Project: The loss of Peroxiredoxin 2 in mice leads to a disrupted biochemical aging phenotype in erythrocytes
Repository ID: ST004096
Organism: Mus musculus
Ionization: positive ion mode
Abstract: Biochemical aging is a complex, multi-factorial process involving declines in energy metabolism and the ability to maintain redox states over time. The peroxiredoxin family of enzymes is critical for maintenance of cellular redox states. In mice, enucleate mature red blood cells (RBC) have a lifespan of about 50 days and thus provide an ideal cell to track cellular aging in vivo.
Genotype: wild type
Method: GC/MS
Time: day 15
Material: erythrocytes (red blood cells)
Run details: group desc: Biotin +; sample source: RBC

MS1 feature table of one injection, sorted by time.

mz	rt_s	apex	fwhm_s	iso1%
339.9	1017	7.6e4	1	-
135.2	1017	1.0e5	4	-
179.2	1017	6.5e4	2	-
429.2	1018	1.7e5	6	36
340.5	1018	1.1e5	1	-
55.2	1018	6.8e4	3	-
268.2	1018	6.1e4	3	-
102.9	1018	6.7e4	2	-
205.2	1019	1.1e5	2	-
149.2	1019	1.1e5	7	-
165.2	1019	7.1e4	2	-
177.1	1019	1.1e5	2	-
269.2	1019	6.6e4	1	-
72.4	1019	2.2e5	1	-
145.8	1019	7.1e4	2	-
283.7	1019	6.3e4	2	-
221.4	1020	1.2e5	1	-
267.1	1020	1.8e5	5	-
415.0	1020	9.5e4	7	-
197.2	1020	6.6e4	4	-
118.4	1020	6.9e4	1	-
328.1	1020	6.9e4	5	-
163.1	1021	8.4e4	3	-
77.0	1021	6.2e4	5	-
264.8	1021	9.4e4	3	-
356.2	1021	6.7e4	2	-
340.4	1021	1.2e5	3	-
133.3	1021	1.2e5	2	-
96.9	1021	6.3e4	4	-
324.4	1021	6.8e4	3	-
115.1	1021	6.2e4	3	-
354.1	1021	6.1e4	5	-
131.1	1021	5.9e4	3	-
206.2	1022	2.7e5	4	-
197.1	1022	7.2e4	3	-
266.7	1022	1.2e5	3	-
78.1	1022	7.9e4	2	-
179.2	1022	6.1e4	3	-
249.0	1023	1.0e5	3	-
489.2	1023	7.4e4	1	24
178.2	1023	6.6e4	2	-
205.6	1023	1.5e5	2	-
222.2	1023	7.0e4	2	-
135.2	1023	6.4e4	2	-
163.1	1023	8.2e4	3	-
354.5	1024	8.6e4	2	-
264.7	1024	7.7e4	3	-
190.2	1024	6.7e4	5	-
220.2	1024	6.1e4	1	-
132.4	1024	7.0e4	4	-
189.3	1024	7.7e4	3	-
204.5	1025	7.6e4	3	-
134.2	1025	6.2e4	4	-
194.1	1025	6.1e4	2	-
205.1	1025	1.1e5	2	-
428.6	1025	8.2e4	1	-
339.1	1025	7.2e4	3	-
284.2	1025	6.5e4	2	-
119.0	1025	9.3e4	2	-
269.2	1025	7.3e4	2	-
430.8	1025	6.2e4	2	-
343.3	1026	1.0e5	2	-
268.1	1026	6.6e4	4	-
417.3	1026	6.3e4	1	-
239.1	1026	6.2e4	1	-
206.0	1026	2.8e5	5	-
192.6	1026	7.0e4	2	-
117.1	1026	6.5e4	5	-
197.2	1026	6.2e4	2	-
356.1	1026	6.1e4	1	-
210.1	1026	5.9e4	2	-
203.4	1026	6.1e4	4	-
72.2	1027	2.0e5	3	-
340.4	1027	8.3e4	2	-
177.0	1027	1.2e5	5	-
204.6	1027	8.2e4	1	-
328.1	1027	7.9e4	1	-
250.0	1027	6.4e4	2	-
195.1	1028	9.5e4	2	-
205.3	1028	1.1e5	3	-
104.5	1028	7.4e4	1	-
269.0	1028	7.1e4	2	-
132.7	1028	1.1e5	3	-
75.1	1029	1.9e5	5	-
280.2	1029	1.0e5	3	-
221.4	1029	8.7e4	2	-
88.6	1029	5.9e4	2	-
279.1	1029	1.1e5	1	-
326.3	1029	9.7e4	4	-
146.4	1029	1.2e5	2	-
149.1	1029	7.8e4	3	-
295.2	1029	6.3e4	1	-
71.3	1029	7.7e4	2	-
428.0	1029	7.5e4	1	-
401.2	1029	6.9e4	5	-
176.2	1029	6.0e4	2	-
179.1	1029	6.0e4	3	-
278.6	1029	6.0e4	2	-
205.0	1030	1.5e5	2	-
135.4	1030	7.4e4	1	-
57.2	1030	7.4e4	1	-
220.6	1030	9.9e4	3	-
77.1	1030	6.4e4	2	-
340.6	1031	1.9e5	1	-
253.0	1031	7.8e4	4	-
269.1	1031	6.7e4	1	-
194.0	1031	8.4e4	2	-
119.1	1031	7.9e4	5	-
325.1	1031	2.1e5	3	-
355.1	1031	1.6e5	2	-
278.4	1031	9.2e4	1	-
197.2	1032	6.6e4	1	-
72.2	1032	1.9e5	1	-
118.8	1032	9.8e4	2	-
416.6	1032	7.7e4	1	-
135.1	1032	1.1e5	3	-
415.2	1032	1.1e5	3	-
280.2	1032	1.0e5	2	-
428.7	1032	6.3e4	2	-
265.9	1032	6.2e4	2	-
340.5	1033	1.6e5	1	-
326.4	1033	8.3e4	2	-
105.0	1033	6.9e4	2	-
203.0	1033	7.1e4	1	-
205.2	1033	1.6e5	6	-
78.2	1033	7.5e4	2	-
425.2	1034	6.0e4	3	-
221.1	1034	2.0e5	6	-
430.1	1034	8.8e4	7	-
134.9	1035	1.1e5	1	-
414.8	1035	6.9e4	2	-
146.2	1035	1.2e5	2	-
354.8	1035	9.6e4	2	-
311.2	1035	6.4e4	2	-
326.0	1035	9.0e4	3	-
266.3	1035	7.0e4	2	-
204.0	1036	7.5e4	2	-
117.6	1036	6.3e4	1	-
325.2	1036	1.4e5	2	-
55.1	1036	7.1e4	3	-
250.8	1036	7.9e4	2	-
401.2	1036	6.2e4	2	-
72.2	1036	1.6e5	4	-
204.8	1036	9.7e4	3	-
342.9	1037	1.4e5	2	20
190.6	1037	1.2e5	1	-
131.1	1037	7.6e4	2	-
149.1	1038	1.0e5	9	-
163.1	1038	8.2e4	4	-
197.2	1038	7.4e4	3	-
77.1	1038	8.5e4	2	-
134.1	1038	7.6e4	2	-
190.2	1038	7.4e4	3	-
355.2	1039	1.9e5	5	-
69.1	1039	7.0e4	2	-
117.1	1039	6.2e4	4	-
91.0	1039	6.1e4	2	-
279.4	1039	6.7e4	2	-
328.0	1039	6.0e4	5	-
96.5	1039	1.5e5	2	-
210.1	1039	9.7e4	1	-
415.1	1040	9.5e4	1	-
89.1	1040	6.7e4	2	13
204.4	1040	6.2e4	3	-
119.0	1040	9.3e4	2	-
356.2	1040	6.5e4	2	-
251.1	1040	8.9e4	4	-
203.5	1040	6.1e4	3	-
71.7	1041	9.7e4	1	-
204.1	1041	8.0e4	2	-
146.1	1041	7.2e4	1	-
340.3	1041	1.0e5	2	-
205.1	1042	1.4e5	3	-
179.0	1042	8.5e4	3	-
105.1	1042	6.1e4	1	-
95.5	1042	1.2e5	1	-
96.6	1042	1.0e5	6	-
117.1	1042	8.3e4	1	-
194.2	1042	6.6e4	2	-
145.3	1042	6.2e4	1	-
428.8	1042	8.0e4	2	-
59.1	1042	9.5e4	3	-
204.6	1042	7.3e4	2	-
431.1	1042	7.0e4	1	-
77.2	1042	5.9e4	5	-
339.8	1043	7.1e4	1	-
249.1	1043	1.0e5	4	-
429.4	1043	9.1e4	1	-
125.3	1043	6.2e4	1	-
280.4	1043	2.1e5	1	-
401.2	1043	6.7e4	2	42
223.1	1043	6.1e4	3	-
195.2	1043	6.0e4	2	-
121.1	1044	7.2e4	1	-
177.1	1044	1.0e5	1	-
72.3	1044	2.3e5	3	-
190.5	1044	1.3e5	3	-
311.3	1044	1.6e5	3	-
326.0	1044	8.6e4	4	-
266.0	1044	6.6e4	5	-
